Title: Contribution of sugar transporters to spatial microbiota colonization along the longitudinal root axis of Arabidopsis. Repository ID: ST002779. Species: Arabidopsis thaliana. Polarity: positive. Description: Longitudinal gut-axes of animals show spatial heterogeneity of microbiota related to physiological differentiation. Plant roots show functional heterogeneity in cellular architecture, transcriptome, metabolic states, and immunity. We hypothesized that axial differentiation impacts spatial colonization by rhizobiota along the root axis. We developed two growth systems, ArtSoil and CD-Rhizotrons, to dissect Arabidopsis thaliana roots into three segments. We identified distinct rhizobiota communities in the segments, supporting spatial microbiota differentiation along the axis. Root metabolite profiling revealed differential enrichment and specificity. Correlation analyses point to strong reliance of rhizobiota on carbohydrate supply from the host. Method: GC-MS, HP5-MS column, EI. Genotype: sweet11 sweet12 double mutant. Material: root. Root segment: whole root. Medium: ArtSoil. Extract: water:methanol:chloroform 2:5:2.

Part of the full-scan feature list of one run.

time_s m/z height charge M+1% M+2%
587 95.0 1.9e3 - - -
588 136.0 2.2e3 - - -
588 93.0 1.9e3 - - -
588 240.1 5.8e3 1 26 10
588 266.9 2.6e3 1 24 25
589 281.0 4.1e3 1 29 24
589 355.0 2.5e3 - - -
589 221.1 7.4e3 - - -
589 222.0 2.1e3 - - -
589 443.1 1.6e3 - - -
589 117.1 8.4e3 - - -
589 306.1 3.1e3 - - -
589 234.0 1.9e3 1 22 -
589 233.1 1.8e3 - - -
589 116.0 1.5e3 - - -
589 143.0 2.8e3 - - -
590 145.1 8.5e3 - - -
590 111.1 4.2e3 - - -
590 146.1 2.3e3 - - -
590 303.1 1.9e3 1 22 -
590 219.0 1.5e3 - - -
594 61.0 1.8e3 - - -
594 103.0 6.1e3 - - -
594 217.1 3.6e3 - - -
594 186.0 3.4e3 - - -
594 176.0 1.7e3 - - -
594 192.0 1.6e3 - - -
594 320.1 1.5e4 1 29 16
594 133.0 1.2e4 - - -
594 132.0 1.0e4 - - -
594 102.0 7.8e3 - - -
594 204.1 6.7e3 - - -
594 114.0 5.8e3 - - -
594 191.0 5.7e3 - - -
594 230.1 5.3e3 - - -
594 146.1 4.4e3 - - -
594 115.0 4.3e3 - - -
594 159.0 3.3e3 - - -
594 172.0 3.1e3 - - -
594 174.0 3.0e3 - - -
594 160.0 3.0e3 - - -
594 205.0 2.7e3 - - -
594 188.0 2.5e3 - - -
594 231.0 2.3e3 - - -
594 163.0 2.1e3 1 18 -
594 248.1 1.8e3 - - -
594 144.0 1.7e3 - - -
594 190.0 1.7e3 - - -
594 156.0 1.6e3 - - -
594 189.0 1.5e3 - - -
594 216.1 2.9e3 - - -
594 158.0 2.6e3 - - -
594 168.0 2.3e3 - - -
594 276.1 2.1e3 1 29 25
594 72.1 9.3e3 - - -
594 112.1 7.6e3 - - -
594 82.0 2.2e3 - - -
594 111.0 2.2e3 - - -
594 173.0 1.8e3 - - -
595 70.1 1.3e4 - - -
595 84.1 1.1e4 - - -
595 198.2 9.7e3 - - -
595 113.1 9.7e3 - - -
595 126.1 9.1e3 - - -
595 98.1 9.0e3 - - -
595 83.1 8.9e3 - - -
595 141.1 6.9e3 - - -
595 97.1 6.6e3 - - -
595 140.1 4.9e3 - - -
595 155.1 4.4e3 - - -
595 154.1 4.2e3 - - -
595 171.0 2.9e3 - - -
595 169.1 2.8e3 - - -
595 68.0 1.6e3 - - -
595 88.0 1.6e3 - - -
595 228.1 6.0e3 1 22 -
595 89.0 4.1e3 - - -
595 157.0 3.0e3 - - -
595 67.0 2.2e3 - - -
596 142.1 4.0e3 - - -
597 174.1 3.6e3 - - -
598 228.0 1.6e3 - - -
599 153.0 2.3e3 - - -
599 238.1 2.5e3 - - -
599 337.1 4.1e3 1 22 -
599 181.0 3.2e3 - - -
599 156.0 3.1e3 - - -
599 153.1 2.6e3 - - -
599 204.0 1.6e3 - - -
599 250.9 2.3e3 - - -
599 157.0 1.8e3 - - -
600 443.2 1.3e4 1 43 -
600 191.0 7.5e3 1 24 23
600 133.0 5.5e3 - - -
600 445.2 4.4e3 1 27 15
600 205.0 4.0e3 - - -
600 261.0 3.6e3 - - -
600 339.0 3.4e3 - - -
600 323.0 2.9e3 1 28 -
600 248.9 2.8e3 1 26 -
